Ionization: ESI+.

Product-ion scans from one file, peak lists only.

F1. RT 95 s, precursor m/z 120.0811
120.0811	100.0

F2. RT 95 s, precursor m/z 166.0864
166.0864	100.0

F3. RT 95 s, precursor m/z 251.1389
250.1432	5.0
251.1390	100.0

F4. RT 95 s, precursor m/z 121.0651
121.0650	100.0

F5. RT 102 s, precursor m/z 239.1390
239.1391	100.0

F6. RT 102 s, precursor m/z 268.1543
268.1544	100.0

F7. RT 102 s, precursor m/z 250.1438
250.1438	100.0

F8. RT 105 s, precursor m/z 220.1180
220.1179	100.0

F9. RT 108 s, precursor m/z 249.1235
248.1282	0.9
249.1236	100.0

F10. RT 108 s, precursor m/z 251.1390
250.1438	1.1
251.1391	100.0

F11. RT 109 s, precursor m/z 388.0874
388.0875	100.0

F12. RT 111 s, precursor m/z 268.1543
268.1543	100.0

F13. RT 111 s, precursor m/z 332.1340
332.1339	100.0

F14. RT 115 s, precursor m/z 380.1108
380.1108	100.0

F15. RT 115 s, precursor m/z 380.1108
97.0910	1.1
107.0524	1.5
259.9525	1.4
308.1622	1.3
380.1108	100.0

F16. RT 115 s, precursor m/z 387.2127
387.2126	100.0

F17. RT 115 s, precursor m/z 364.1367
364.1368	100.0

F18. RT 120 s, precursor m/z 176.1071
176.1071	100.0

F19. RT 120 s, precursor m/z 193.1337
193.1338	100.0

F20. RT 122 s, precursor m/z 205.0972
205.0972	100.0

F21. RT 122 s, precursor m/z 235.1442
235.1441	100.0

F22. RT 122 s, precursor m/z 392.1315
392.1315	100.0

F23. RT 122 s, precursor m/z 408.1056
408.1056	100.0

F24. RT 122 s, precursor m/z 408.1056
50.6358	6.2
51.5487	6.3
66.6080	6.7
72.5284	22.1
74.8028	5.7
96.8324	20.3
96.8392	17.6
118.3699	6.7
119.4288	7.5
138.2859	6.0
152.4269	6.4
250.8728	7.3
275.9843	7.8
408.1064	100.0

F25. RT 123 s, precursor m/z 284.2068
284.2067	100.0

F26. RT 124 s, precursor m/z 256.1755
256.1755	100.0

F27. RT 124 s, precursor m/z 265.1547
265.1547	100.0

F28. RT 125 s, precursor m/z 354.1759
354.1759	100.0

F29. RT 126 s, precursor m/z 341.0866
339.0843	34.5
341.0866	100.0

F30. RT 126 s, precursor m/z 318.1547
318.1548	100.0

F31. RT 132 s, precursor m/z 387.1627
387.1627	100.0

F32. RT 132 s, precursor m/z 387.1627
74.0947	2.8
117.0861	2.1
343.1359	26.4
387.1630	100.0

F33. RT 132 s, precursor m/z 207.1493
207.1493	100.0

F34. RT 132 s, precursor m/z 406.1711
406.1709	100.0

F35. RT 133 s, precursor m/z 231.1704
231.1704	100.0

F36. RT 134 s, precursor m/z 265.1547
265.1548	100.0

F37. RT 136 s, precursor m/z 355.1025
355.1027	100.0

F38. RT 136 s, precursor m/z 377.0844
377.0845	100.0

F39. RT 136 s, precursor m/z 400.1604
400.1605	100.0

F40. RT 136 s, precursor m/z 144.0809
144.0809	100.0
